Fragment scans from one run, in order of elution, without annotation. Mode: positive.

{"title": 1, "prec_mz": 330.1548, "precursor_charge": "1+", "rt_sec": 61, "peak_list": [[164.9823,22],[186.1257,59],[210.9764,84],[229.1447,20],[245.0605,67],[249.0544,22],[252.9840,18],[258.1718,21],[270.1068,15],[271.1163,18],[272.1627,31],[293.9295,21],[312.1499,100],[313.0985,63]]}

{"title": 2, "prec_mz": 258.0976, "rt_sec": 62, "peak_list": [[57.0103,14],[58.9527,22],[71.0545,12],[144.1787,12],[167.0731,11],[168.0015,12],[173.1536,40],[175.1621,35],[186.1578,32],[197.2034,11],[200.0869,18],[212.0754,37],[216.2462,64],[241.2520,100]]}

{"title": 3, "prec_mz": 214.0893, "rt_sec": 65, "peak_list": [[60.0346,8],[128.0493,11],[137.1219,9],[142.0660,29],[152.0365,7],[153.0881,13],[155.1360,15],[156.9481,18],[168.1630,12],[169.1844,23],[173.9534,10],[191.0225,5],[196.2295,57],[197.2061,100]]}

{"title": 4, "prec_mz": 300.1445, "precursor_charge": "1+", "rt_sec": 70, "peak_list": [[179.1648,10],[208.1349,13],[226.1658,12],[239.9345,59],[241.0291,34],[242.0690,26],[247.1786,13],[254.2807,24],[256.1028,12],[258.0659,27],[264.0867,14],[281.0182,17],[282.2058,93],[283.2810,100]]}

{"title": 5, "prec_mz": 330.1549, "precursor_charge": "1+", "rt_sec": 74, "peak_list": [[118.9782,23],[145.1208,51],[165.1619,24],[211.0504,80],[245.0316,42],[253.1683,53],[254.1206,62],[257.1754,20],[270.0156,54],[271.2587,38],[286.1191,27],[294.0023,43],[312.0679,71],[312.9423,100]]}

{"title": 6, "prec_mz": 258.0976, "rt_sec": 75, "peak_list": [[80.9959,18],[95.1055,8],[127.0742,10],[159.9608,17],[165.1682,24],[198.8126,15],[201.2425,31],[215.0614,15],[216.0391,62],[220.7599,16],[226.2321,10],[239.1572,17],[240.1711,100],[241.1913,95]]}

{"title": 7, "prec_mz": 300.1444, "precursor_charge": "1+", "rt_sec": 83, "peak_list": [[155.0466,11],[168.1658,8],[180.8947,13],[186.0554,12],[239.9690,18],[240.9001,29],[242.1967,22],[244.2428,13],[258.1218,11],[268.2790,9],[276.6964,11],[281.1825,22],[282.1854,79],[283.1306,100]]}

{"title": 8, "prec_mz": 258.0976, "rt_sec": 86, "peak_list": [[91.1198,17],[133.9780,20],[147.1171,15],[186.0254,37],[190.1132,11],[198.2460,17],[199.8790,18],[212.9697,49],[213.9500,27],[217.2035,33],[228.9963,11],[240.0764,80],[241.2125,72],[258.0963,100]]}

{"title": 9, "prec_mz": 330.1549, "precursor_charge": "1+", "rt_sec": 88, "peak_list": [[128.9620,6],[145.1184,6],[165.0580,5],[186.1861,19],[210.9828,11],[214.1841,5],[245.0797,16],[252.9311,5],[269.8613,4],[294.0234,5],[295.1600,5],[312.1180,21],[313.1357,13],[330.1569,100]]}

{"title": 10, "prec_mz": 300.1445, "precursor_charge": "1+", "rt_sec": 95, "peak_list": [[199.1137,29],[215.0593,17],[226.0243,15],[240.9732,16],[242.0579,48],[244.0846,14],[245.1784,25],[256.0122,16],[257.1423,19],[264.0558,33],[265.1439,23],[272.2957,16],[282.2141,100],[283.1460,95]]}

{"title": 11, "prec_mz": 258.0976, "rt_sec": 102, "peak_list": [[104.0959,27],[146.0907,25],[177.9628,33],[183.0785,30],[186.0125,62],[188.1859,36],[205.2440,47],[213.9560,47],[216.8846,71],[221.9306,46],[228.9733,24],[232.9891,21],[240.1782,49],[241.2179,100]]}

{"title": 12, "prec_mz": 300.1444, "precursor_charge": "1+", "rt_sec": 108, "peak_list": [[153.1748,11],[190.9389,6],[193.1334,10],[198.0114,13],[198.9523,12],[205.1727,6],[238.0060,10],[241.0316,16],[241.9512,16],[243.1741,6],[254.2536,12],[272.3190,23],[282.0618,100],[283.1519,42]]}

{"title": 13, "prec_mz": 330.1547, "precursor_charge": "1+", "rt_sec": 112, "peak_list": [[99.0862,16],[145.1671,28],[186.1833,85],[206.8876,33],[211.0273,95],[245.0141,100],[252.3018,19],[258.1792,19],[270.0515,34],[284.2846,27],[291.8960,22],[295.1631,18],[312.3032,56],[313.1911,31]]}

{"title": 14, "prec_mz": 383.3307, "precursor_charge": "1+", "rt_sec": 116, "peak_list": [[95.1198,8],[157.0532,9],[247.3120,12],[253.1886,15],[285.0284,11],[301.0816,6],[309.2234,7],[320.9250,8],[323.0617,30],[324.8508,11],[347.0200,7],[347.9895,6],[365.2218,100],[366.2141,8]]}

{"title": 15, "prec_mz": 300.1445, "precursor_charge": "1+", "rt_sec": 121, "peak_list": [[102.1198,10],[150.1000,20],[151.1471,11],[170.1891,17],[214.8698,11],[227.2594,21],[239.9850,23],[241.1060,13],[242.0552,17],[255.2656,24],[258.1554,24],[272.3248,11],[282.2625,70],[283.1251,100]]}

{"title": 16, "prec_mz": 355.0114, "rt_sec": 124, "peak_list": [[175.1839,6],[239.0953,12],[247.2087,12],[257.0594,10],[263.2505,6],[267.0064,51],[285.0711,12],[293.0468,41],[294.9550,80],[299.3081,6],[308.9948,100],[311.0201,19],[336.2242,14],[337.1153,70]]}

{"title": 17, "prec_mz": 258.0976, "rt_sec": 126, "peak_list": [[60.0667,8],[141.0930,16],[159.0025,6],[183.1425,15],[185.1010,18],[212.2512,13],[215.2249,27],[217.0569,32],[217.8922,11],[226.0899,12],[229.1852,18],[239.1531,33],[240.1972,60],[241.0943,100]]}

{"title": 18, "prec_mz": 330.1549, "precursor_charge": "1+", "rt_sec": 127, "peak_list": [[145.1602,18],[186.0672,67],[207.1978,21],[253.0867,18],[255.2175,25],[269.1270,13],[269.9608,51],[270.8541,19],[286.9798,100],[287.9859,16],[294.2217,30],[303.7357,16],[313.3401,53],[321.8507,15]]}

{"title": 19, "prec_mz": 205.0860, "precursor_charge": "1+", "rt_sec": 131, "peak_list": [[107.8835,9],[163.9682,7],[187.0318,9],[200.0103,8],[205.0886,100]]}

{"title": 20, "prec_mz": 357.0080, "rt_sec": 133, "peak_list": [[265.2216,33],[267.0370,33],[268.0019,38],[268.9254,27],[294.8454,47],[296.0193,28],[297.0422,57],[311.0453,100],[325.1202,89],[338.2625,51],[339.1107,95],[340.1077,28],[347.8244,29],[348.8182,54]]}

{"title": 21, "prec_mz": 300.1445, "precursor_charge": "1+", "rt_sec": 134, "peak_list": [[167.1653,6],[219.2310,2],[240.0912,2],[241.0678,4],[254.1809,13],[255.1366,13],[256.1205,7],[264.2055,2],[265.1464,2],[268.1908,4],[272.3126,7],[281.2886,3],[282.0966,23],[283.2393,100]]}

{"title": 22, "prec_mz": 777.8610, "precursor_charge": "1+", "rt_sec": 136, "peak_list": [[524.0236,3],[558.8567,54],[631.9932,5],[686.8132,24],[704.8134,22],[759.8622,100],[760.8243,2]]}

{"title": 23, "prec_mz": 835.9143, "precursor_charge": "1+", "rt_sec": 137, "peak_list": [[266.9938,23],[591.0236,24],[716.4150,25],[731.5471,20],[737.4884,37],[738.2121,49],[762.9763,29],[777.8594,100],[792.0692,44],[798.7583,19],[799.8176,45],[803.3121,27],[817.4460,70],[818.3228,54]]}

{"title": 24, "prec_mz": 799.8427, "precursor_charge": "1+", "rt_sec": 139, "peak_list": [[412.9629,3],[413.9699,32],[502.0052,2],[505.0319,2],[514.8582,2],[540.8748,5],[555.8969,1],[558.8873,2],[601.9244,2],[627.9031,2],[649.9456,3],[671.9296,16],[753.8318,6],[799.8416,100]]}

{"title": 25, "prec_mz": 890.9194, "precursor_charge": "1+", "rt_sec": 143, "peak_list": [[605.2473,16],[619.4424,17],[685.4774,33],[736.9672,29],[771.3478,35],[777.9205,100],[792.8941,84],[813.4300,23],[815.8651,17],[834.0400,23],[854.9339,50],[858.6050,23],[872.3867,25],[873.1986,43]]}

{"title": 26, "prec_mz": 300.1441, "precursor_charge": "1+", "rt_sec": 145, "peak_list": [[139.1566,2],[241.1147,5],[282.1553,6],[283.1432,100]]}

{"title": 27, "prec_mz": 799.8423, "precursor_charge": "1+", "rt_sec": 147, "peak_list": [[128.9542,4],[412.9596,4],[413.9700,47],[419.4154,2],[539.9726,2],[540.8735,6],[558.8878,4],[620.4790,2],[627.9070,4],[649.9440,2],[663.5005,2],[671.9302,17],[753.8369,6],[799.8427,100]]}

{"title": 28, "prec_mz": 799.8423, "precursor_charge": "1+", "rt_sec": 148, "peak_list": [[608.2418,4],[671.9984,28],[682.1276,6],[715.2267,6],[717.3258,11],[734.8114,7],[737.7780,10],[739.2578,5],[740.1880,10],[741.8980,11],[757.4399,5],[768.9639,13],[782.5898,12],[799.8320,100]]}

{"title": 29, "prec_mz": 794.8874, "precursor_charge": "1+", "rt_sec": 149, "peak_list": [[521.5138,15],[621.7654,10],[659.1509,13],[665.1411,14],[674.2481,11],[704.3202,11],[709.6153,16],[713.1345,100],[727.2764,13],[735.2365,26],[737.0542,31],[756.8472,13],[772.9882,10],[777.9057,72]]}

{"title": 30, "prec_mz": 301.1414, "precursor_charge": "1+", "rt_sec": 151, "peak_list": [[219.0421,2],[229.2115,1],[239.8775,1],[241.0894,1],[243.1553,1],[245.1402,3],[255.1776,4],[257.0887,5],[269.1249,2],[282.1432,1],[283.1023,11],[284.2035,3],[301.1454,100]]}

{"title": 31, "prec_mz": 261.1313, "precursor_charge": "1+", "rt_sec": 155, "peak_list": [[139.0208,9],[179.1130,100],[183.0750,7],[197.1344,16],[201.1846,40],[202.1213,10],[203.0053,8],[205.2455,23],[217.1985,17],[219.2115,7],[229.1277,94],[233.1976,12],[243.1856,41],[243.8882,13]]}

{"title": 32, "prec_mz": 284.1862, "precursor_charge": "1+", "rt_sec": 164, "peak_list": [[116.0743,64],[133.0787,8],[163.2067,3],[175.1378,5],[177.1333,4],[192.1786,4],[207.0865,6],[213.1748,4],[224.1850,12],[248.2061,50],[249.3100,9],[265.3260,5],[266.2556,100],[267.2631,26]]}

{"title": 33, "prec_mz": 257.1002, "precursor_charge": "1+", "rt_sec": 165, "peak_list": [[131.0527,5],[159.0633,100],[197.0667,3],[215.1460,3],[225.1838,3],[229.1097,2],[239.0616,10],[240.2007,14],[257.1031,4]]}

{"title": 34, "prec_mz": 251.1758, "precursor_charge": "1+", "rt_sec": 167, "peak_list": [[59.0370,4],[86.1000,62],[117.0290,12],[128.9185,5],[130.0457,100],[175.0991,10],[193.0414,2],[233.2549,5]]}

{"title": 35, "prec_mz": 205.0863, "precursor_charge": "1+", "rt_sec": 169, "peak_list": [[121.1187,4],[136.0602,4],[145.0003,9],[146.9566,6],[149.0334,100],[163.1577,7],[164.1134,18],[164.8658,2],[177.2293,7],[187.1248,36],[188.2193,46]]}

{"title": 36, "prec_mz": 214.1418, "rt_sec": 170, "peak_list": [[140.9997,3],[158.0266,5],[197.1541,3],[214.1410,100]]}

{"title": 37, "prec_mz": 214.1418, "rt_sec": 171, "peak_list": [[88.0259,14],[127.0539,7],[131.0305,3],[137.1115,10],[139.0979,8],[150.1843,3],[156.9608,5],[158.0412,56],[170.1615,3],[172.0286,5],[177.0892,5],[179.1819,37],[196.1165,42],[197.1428,100]]}

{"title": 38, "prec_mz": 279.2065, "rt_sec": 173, "peak_list": [[149.0269,21],[205.0195,100],[235.2245,2]]}

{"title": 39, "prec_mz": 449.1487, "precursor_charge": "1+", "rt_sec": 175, "peak_list": [[128.9534,11],[164.9228,3],[164.9305,3],[260.9922,13],[328.8331,11],[337.0233,52],[393.0861,100],[449.1428,17]]}

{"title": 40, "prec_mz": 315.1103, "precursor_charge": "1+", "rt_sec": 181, "peak_list": [[85.0490,19],[153.1599,10],[187.0801,7],[203.0831,3],[243.1925,11],[255.1202,100],[256.1269,15],[269.1542,5],[283.1104,5],[287.0998,6],[297.1555,22],[298.1198,3]]}

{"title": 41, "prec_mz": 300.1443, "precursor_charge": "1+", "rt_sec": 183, "peak_list": [[105.9608,4],[218.0904,3],[225.2686,3],[227.2276,7],[228.1028,7],[229.0077,3],[237.0529,5],[241.0630,6],[242.0495,10],[258.2278,11],[263.0808,4],[269.1715,4],[281.1959,7],[283.2423,100]]}

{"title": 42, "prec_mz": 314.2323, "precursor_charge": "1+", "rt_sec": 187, "peak_list": [[85.0283,24],[153.1626,6],[229.2253,3],[255.1314,100],[257.2224,4],[296.1510,9],[297.1564,4]]}

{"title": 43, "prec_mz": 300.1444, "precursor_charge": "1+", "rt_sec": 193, "peak_list": [[100.1071,8],[132.0283,11],[229.1609,8],[239.2102,17],[240.3021,27],[241.2281,24],[242.0755,12],[243.1222,18],[257.0647,18],[263.0963,9],[265.1854,10],[272.3057,17],[282.3068,87],[283.1344,100]]}

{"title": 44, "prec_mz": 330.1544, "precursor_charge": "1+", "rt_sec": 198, "peak_list": [[128.9534,1],[145.1041,8],[186.0578,13],[186.9120,1],[258.0971,1],[269.1727,1],[270.1777,3],[330.1548,100]]}

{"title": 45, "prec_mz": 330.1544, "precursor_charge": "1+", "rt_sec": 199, "peak_list": [[85.1101,21],[145.1419,8],[186.1822,15],[211.1791,10],[257.2488,8],[258.1484,11],[270.1779,100],[271.2063,41],[272.2820,19],[294.3413,22],[298.1735,14],[311.3303,11],[312.2022,25],[313.1314,24]]}

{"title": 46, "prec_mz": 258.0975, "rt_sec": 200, "peak_list": [[85.1045,37],[105.0606,23],[142.1426,25],[173.1383,31],[183.0719,18],[185.1302,41],[198.2190,21],[203.1571,21],[215.8439,16],[226.1880,33],[230.1405,30],[239.1435,50],[240.1507,100],[241.2430,43]]}

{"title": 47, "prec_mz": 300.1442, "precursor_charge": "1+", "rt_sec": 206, "peak_list": [[131.0399,8],[170.0228,15],[172.0114,13],[194.1527,16],[198.1698,9],[240.2221,31],[241.2743,26],[242.1537,27],[252.2098,12],[259.0104,15],[268.1522,12],[281.3449,33],[282.1940,72],[283.1989,100]]}

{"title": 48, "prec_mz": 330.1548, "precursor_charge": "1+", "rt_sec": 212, "peak_list": [[141.1327,8],[145.0966,7],[186.1089,30],[202.1523,15],[243.0933,7],[245.0447,10],[258.2137,8],[270.1087,12],[271.1737,100],[294.2227,39],[295.1485,9],[302.7306,6],[312.3377,47],[313.2629,26]]}

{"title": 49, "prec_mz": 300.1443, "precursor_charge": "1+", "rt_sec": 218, "peak_list": [[97.1184,9],[145.0895,9],[171.1768,20],[199.1060,8],[214.9773,9],[235.2476,10],[240.0306,15],[240.9449,15],[255.1908,15],[271.2766,9],[272.1476,18],[281.1908,13],[282.2048,87],[283.1529,100]]}

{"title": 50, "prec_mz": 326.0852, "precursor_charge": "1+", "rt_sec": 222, "peak_list": [[183.1985,6],[225.1357,7],[235.7642,5],[241.0970,8],[244.0387,7],[266.1451,8],[267.1968,7],[281.1105,10],[282.1056,6],[284.7410,9],[290.2721,5],[293.1968,9],[308.1209,100],[309.2888,28]]}

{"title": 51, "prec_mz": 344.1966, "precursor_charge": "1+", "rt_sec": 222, "peak_list": [[104.9914,14],[128.9538,53],[164.1498,13],[164.9215,14],[189.8983,12],[200.1364,39],[262.8976,100],[284.1928,59],[304.8359,15],[318.8973,17]]}

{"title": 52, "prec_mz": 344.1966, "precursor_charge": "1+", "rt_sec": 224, "peak_list": [[263.0531,17],[271.1888,25],[272.1273,60],[281.3503,14],[284.3181,87],[285.2932,43],[286.1807,81],[298.1238,11],[299.8934,16],[300.8798,15],[308.0036,11],[325.0995,14],[326.2461,48],[327.2766,100]]}

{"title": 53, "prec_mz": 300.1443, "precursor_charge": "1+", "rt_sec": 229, "peak_list": [[168.0372,9],[170.1529,10],[199.0582,10],[215.0469,10],[239.8859,11],[242.2173,11],[253.1282,8],[258.1674,23],[264.1598,21],[265.1081,12],[272.3391,26],[281.0175,12],[282.0103,100],[283.0421,52]]}

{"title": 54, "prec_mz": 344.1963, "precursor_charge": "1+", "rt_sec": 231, "peak_list": [[241.1598,6],[259.1297,5],[271.2558,9],[272.1193,13],[284.2699,28],[285.3369,17],[286.0776,100],[286.8757,8],[299.1476,7],[309.0797,4],[325.1657,8],[326.3203,31],[327.1924,63],[335.1378,4]]}

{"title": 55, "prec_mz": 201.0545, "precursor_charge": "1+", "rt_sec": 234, "peak_list": [[141.1332,6],[142.1725,12],[143.0497,9],[145.1137,2],[146.9961,5],[159.1835,14],[159.9820,100],[171.0016,27],[173.1584,27],[182.1956,14],[183.0836,11]]}

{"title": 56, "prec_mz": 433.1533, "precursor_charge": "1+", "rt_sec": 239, "peak_list": [[215.1322,11],[223.0026,10],[245.1085,10],[271.2795,7],[279.0894,28],[321.0302,50],[323.0203,7],[335.1731,36],[377.1056,100],[396.3009,7],[397.3309,15],[414.3698,7],[415.3092,25],[433.1493,26]]}

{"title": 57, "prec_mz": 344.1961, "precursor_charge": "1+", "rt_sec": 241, "peak_list": [[123.0600,10],[126.1609,11],[144.1014,20],[262.8976,45],[277.9015,12],[278.1532,11],[283.1240,15],[284.1948,48],[285.2062,100]]}

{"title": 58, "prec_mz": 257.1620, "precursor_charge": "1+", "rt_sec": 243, "peak_list": [[159.0747,64],[172.0176,5],[173.1780,6],[183.1852,7],[199.1366,18],[203.2032,7],[214.1066,11],[215.0768,21],[222.2418,6],[229.0649,20],[238.2530,13],[239.2397,100],[240.1770,13],[243.1928,6]]}

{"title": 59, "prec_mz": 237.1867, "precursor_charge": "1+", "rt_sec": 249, "peak_list": [[86.1291,100],[87.0786,62]]}

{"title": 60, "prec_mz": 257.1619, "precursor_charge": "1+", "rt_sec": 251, "peak_list": [[95.1006,14],[113.0437,11],[141.1853,11],[145.1671,19],[159.1040,83],[183.1295,15],[187.0746,8],[197.1701,34],[201.2103,25],[214.2124,8],[215.0200,10],[215.9318,12],[239.1983,100],[240.0215,29]]}

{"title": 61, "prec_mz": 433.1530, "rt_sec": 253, "peak_list": [[215.1385,12],[222.9964,9],[244.9719,10],[271.1729,5],[279.0802,32],[320.9903,33],[335.1529,31],[373.0264,3],[377.0714,100],[388.2647,4],[396.2298,9],[397.3416,13],[414.3543,9],[415.2917,22]]}

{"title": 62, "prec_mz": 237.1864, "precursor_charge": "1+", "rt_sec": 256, "peak_list": [[86.1113,100],[87.1138,60]]}

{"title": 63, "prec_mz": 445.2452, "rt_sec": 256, "peak_list": [[128.9527,23],[204.9387,18],[210.8217,16],[220.9720,15],[253.1962,23],[271.2043,17],[300.1447,18],[335.2195,15],[341.0171,100],[343.1297,96],[359.0273,35],[362.9152,18],[377.9893,15],[445.2473,100]]}

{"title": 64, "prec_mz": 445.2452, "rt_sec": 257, "peak_list": [[271.1723,4],[315.1954,4],[333.1860,5],[341.0977,5],[343.1670,4],[360.1412,2],[363.0414,3],[385.0063,5],[387.0743,6],[400.8492,3],[403.0315,2],[409.1714,3],[427.3713,15],[429.0115,100]]}

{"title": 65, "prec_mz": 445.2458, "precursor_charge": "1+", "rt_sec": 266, "peak_list": [[128.9537,28],[147.0647,16],[149.0459,26],[164.9240,13],[206.8685,14],[224.8103,14],[300.1436,29],[310.8940,13],[341.0172,100],[343.1302,76],[359.0273,39],[398.3717,14],[427.3242,26],[445.2435,86]]}

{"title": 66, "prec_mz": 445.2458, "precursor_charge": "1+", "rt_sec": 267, "peak_list": [[333.2672,4],[341.0122,6],[343.1075,4],[346.8122,3],[362.9915,7],[385.0306,11],[387.0990,9],[389.1484,4],[409.0907,6],[426.4787,7],[427.2666,23],[428.2666,10],[429.1205,100],[436.8343,4]]}

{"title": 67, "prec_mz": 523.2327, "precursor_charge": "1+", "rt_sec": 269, "peak_list": [[210.8762,33],[357.1647,30],[371.1451,15],[437.3057,14],[438.7531,24],[447.4293,58],[462.9598,48],[463.9580,12],[465.1799,100],[487.0466,19],[496.7664,12],[504.3435,70],[505.2949,46],[514.8018,12]]}

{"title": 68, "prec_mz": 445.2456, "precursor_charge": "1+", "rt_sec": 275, "peak_list": [[196.2519,2],[211.2372,3],[333.1499,8],[341.1284,5],[359.0551,4],[362.9587,5],[384.9506,9],[387.0189,7],[389.2038,3],[409.1140,3],[426.4636,5],[427.4033,9],[429.0810,100]]}

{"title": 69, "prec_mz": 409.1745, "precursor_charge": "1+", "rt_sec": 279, "peak_list": [[177.0989,13],[215.2550,13],[283.2991,27],[321.3525,24],[325.2915,12],[327.0226,27],[348.9676,68],[351.0242,45],[353.2711,24],[363.2784,19],[365.3398,30],[374.3860,27],[391.2836,100],[392.2624,54]]}

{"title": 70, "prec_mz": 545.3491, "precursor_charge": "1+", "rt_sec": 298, "peak_list": [[96.0805,100],[97.0837,30],[128.9537,4],[147.0030,3],[164.9217,4],[211.0011,13],[357.1473,4],[394.0902,3]]}

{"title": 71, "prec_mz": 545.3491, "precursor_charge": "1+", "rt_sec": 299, "peak_list": [[211.0014,66],[249.8643,45],[357.1703,63],[393.0717,32],[394.0946,67],[449.2429,60],[450.1765,100],[485.0514,96],[486.3220,47],[487.1431,72],[509.0242,29],[526.5856,60],[527.2603,76],[528.0798,55]]}

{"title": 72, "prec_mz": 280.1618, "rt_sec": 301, "peak_list": [[149.0770,6],[150.1224,6],[164.1801,7],[170.1705,3],[178.2001,6],[184.2382,3],[205.0490,12],[206.0670,33],[223.1471,4],[243.1917,4],[244.2060,40],[245.2292,27],[262.2205,100],[263.2509,78]]}

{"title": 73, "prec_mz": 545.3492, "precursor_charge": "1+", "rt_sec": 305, "peak_list": [[96.0805,100],[97.0837,29],[128.9533,22],[147.0025,11],[149.0046,4],[164.9202,14],[211.0010,57],[227.0823,6],[288.3107,4],[307.9971,4],[357.1470,24],[366.0529,5],[371.1620,7],[421.0050,4]]}

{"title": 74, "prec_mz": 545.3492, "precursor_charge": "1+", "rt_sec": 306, "peak_list": [[211.0516,48],[227.1781,11],[249.9580,27],[345.1971,19],[357.0866,30],[429.2044,19],[460.1779,12],[485.1702,100],[487.1601,44],[504.2302,12],[509.2979,26],[527.1708,87],[528.0117,14],[535.8272,27]]}

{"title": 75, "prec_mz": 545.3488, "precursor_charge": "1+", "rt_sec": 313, "peak_list": [[210.9173,50],[249.9668,44],[357.2716,32],[379.7675,18],[425.2285,15],[460.4417,19],[463.2193,15],[478.3449,27],[485.2060,65],[486.3437,19],[487.1100,66],[501.1653,16],[527.0980,100],[536.1323,49]]}

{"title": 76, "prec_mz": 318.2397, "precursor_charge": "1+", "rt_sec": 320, "peak_list": [[175.2094,1],[207.0193,1],[258.1908,1],[260.1276,1],[261.0537,1],[263.0887,3],[265.2997,1],[276.0590,1],[277.0531,1],[285.2806,1],[299.3687,3],[300.2430,15],[301.2133,4],[318.2443,100]]}

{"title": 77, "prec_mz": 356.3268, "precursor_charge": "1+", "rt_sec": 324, "peak_list": [[128.9528,25],[150.8916,10],[164.9193,15],[180.9782,16],[250.9934,10],[266.9977,45],[267.9997,100],[268.1758,10],[268.9974,31],[285.0100,34],[286.0100,83],[287.0044,27],[318.2385,43],[339.1974,11]]}

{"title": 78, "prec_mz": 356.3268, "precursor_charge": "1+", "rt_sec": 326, "peak_list": [[256.2538,18],[266.9768,53],[268.0471,37],[269.1365,40],[296.1626,20],[297.2431,18],[299.0060,19],[312.7568,38],[318.2747,61],[320.9646,19],[332.9060,19],[338.3082,82],[339.2625,100],[341.1859,20]]}

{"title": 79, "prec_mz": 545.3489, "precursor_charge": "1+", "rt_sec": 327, "peak_list": [[184.0985,34],[314.1032,13],[429.1218,19],[433.2547,22],[439.1184,18],[459.0566,32],[460.0905,27],[470.3389,22],[485.1032,59],[487.0887,34],[488.2562,26],[509.3124,20],[527.1210,100],[536.9203,28]]}

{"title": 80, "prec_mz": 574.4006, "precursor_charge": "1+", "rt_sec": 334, "peak_list": [[133.0858,56],[144.9608,35],[164.9219,46],[181.7934,39],[200.0361,36],[213.0529,36],[349.8018,44],[371.1630,100],[375.1721,46],[376.1784,85],[431.2233,63],[432.2352,59],[453.2283,42]]}

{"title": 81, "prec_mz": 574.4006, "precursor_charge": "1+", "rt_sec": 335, "peak_list": [[447.2200,13],[455.3814,20],[481.4256,16],[487.2520,36],[488.3338,64],[490.0648,14],[513.2735,13],[514.4265,21],[516.6552,15],[517.3807,13],[524.7835,23],[556.4789,100],[557.4711,74],[565.9660,16]]}

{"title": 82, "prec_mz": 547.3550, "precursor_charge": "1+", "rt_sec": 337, "peak_list": [[371.2403,31],[417.3213,6],[474.8636,8],[487.1962,31],[488.2456,10],[489.0692,14],[503.2501,7],[511.3302,7],[528.5978,43],[529.4000,100],[530.3400,72],[531.2825,7],[538.2271,52],[538.9117,13]]}

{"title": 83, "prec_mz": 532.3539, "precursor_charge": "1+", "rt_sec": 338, "peak_list": [[319.1091,4],[375.1718,100],[431.2343,87],[487.2968,32],[532.3556,5]]}

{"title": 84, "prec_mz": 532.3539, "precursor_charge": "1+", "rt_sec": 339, "peak_list": [[431.1956,24],[487.2362,100]]}

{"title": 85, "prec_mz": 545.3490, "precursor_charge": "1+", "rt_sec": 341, "peak_list": [[184.1964,69],[185.2382,27],[186.1562,36],[227.1425,16],[379.3779,8],[417.1794,10],[485.2596,15],[487.2773,7],[509.2762,8],[520.2310,9],[526.3467,100],[527.3647,72],[529.2037,34],[536.3718,9]]}

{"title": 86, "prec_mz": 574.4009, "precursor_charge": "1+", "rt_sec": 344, "peak_list": [[455.2050,14],[487.3070,30],[488.3795,40],[502.7066,6],[513.5554,4],[514.3259,7],[515.8795,4],[524.6245,5],[533.3741,6],[538.2543,6],[555.2958,10],[556.4071,100],[557.3964,42],[565.6122,7]]}

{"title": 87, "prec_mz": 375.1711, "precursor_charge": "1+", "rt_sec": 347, "peak_list": [[263.0469,51],[319.1093,100],[320.1137,3],[375.1722,63]]}

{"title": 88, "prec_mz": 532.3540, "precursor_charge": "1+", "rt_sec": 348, "peak_list": [[431.2812,23],[487.3125,100],[515.3615,23]]}

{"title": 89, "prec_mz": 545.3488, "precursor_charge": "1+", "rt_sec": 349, "peak_list": [[184.0491,24],[185.0587,11],[187.1958,2],[433.1791,2],[484.2686,3],[487.4828,5],[513.2344,3],[524.4444,4],[525.3094,8],[526.4254,100],[527.5486,29],[528.5106,3],[529.5233,4]]}

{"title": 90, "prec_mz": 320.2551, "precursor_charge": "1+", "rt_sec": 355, "peak_list": [[263.0331,100],[264.0025,34]]}

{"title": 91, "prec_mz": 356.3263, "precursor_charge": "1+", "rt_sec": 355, "peak_list": [[180.0978,26],[225.0820,27],[246.1125,44],[255.1185,32],[266.9385,58],[268.0538,40],[269.0319,83],[281.2558,46],[300.1596,27],[315.3526,32],[318.2236,31],[338.1628,45],[339.2513,100],[341.1459,30]]}

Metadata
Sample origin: Homo sapiens
Study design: Plasma lipidomics of two patient cohorts sampled before and one hour after an intervention: exercise treadmill testing or a planned myocardial infarction. Each patient serves as their own control.
Method: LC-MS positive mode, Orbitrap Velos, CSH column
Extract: modified Folch chloroform/methanol
Material: plasma
Project: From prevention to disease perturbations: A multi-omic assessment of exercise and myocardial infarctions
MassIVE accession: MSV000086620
